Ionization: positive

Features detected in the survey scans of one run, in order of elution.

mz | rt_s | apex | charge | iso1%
534.388 | 440 | 4.8e3 | - | -
207.105 | 440 | 4.5e3 | - | -
671.452 | 440 | 4.2e3 | 1 | 45
360.222 | 440 | 4.2e3 | - | -
131.001 | 440 | 4.0e3 | - | -
551.898 | 440 | 3.7e3 | - | -
526.427 | 440 | 3.7e3 | 1 | 26
536.405 | 440 | 8.5e3 | - | -
461.218 | 440 | 6.2e3 | - | -
539.157 | 440 | 5.5e3 | - | -
507.217 | 440 | 4.5e3 | - | -
281.243 | 440 | 4.2e3 | - | -
818.435 | 440 | 3.7e3 | 1 | 56
303.664 | 440 | 3.6e3 | - | -
523.189 | 440 | 3.5e3 | - | -
427.283 | 441 | 1.8e4 | - | -
280.095 | 442 | 3.8e3 | - | -
752.513 | 442 | 3.5e3 | - | -
326.304 | 442 | 5.2e3 | 1 | 25
605.549 | 443 | 6.7e3 | - | -
143.958 | 443 | 6.4e3 | - | -
428.333 | 443 | 5.7e3 | 1 | 32
149.081 | 443 | 5.2e3 | - | -
472.360 | 443 | 4.7e3 | 1 | 37
406.268 | 443 | 4.7e3 | - | -
184.985 | 444 | 8.6e3 | - | -
261.127 | 444 | 6.5e3 | - | -
186.980 | 444 | 3.6e3 | - | -
406.260 | 444 | 5.1e3 | - | -
553.323 | 444 | 3.8e3 | 1 | 21
752.512 | 444 | 3.5e3 | - | -
735.421 | 444 | 1.4e4 | 1 | 48
229.139 | 444 | 5.4e3 | - | -
280.098 | 444 | 3.7e3 | - | -
735.413 | 444 | 1.5e4 | 1 | 46
552.329 | 444 | 1.1e4 | - | -
496.337 | 445 | 4.2e3 | - | -
492.573 | 445 | 4.4e3 | - | -
530.290 | 445 | 3.8e3 | - | -
516.345 | 445 | 3.6e3 | - | -
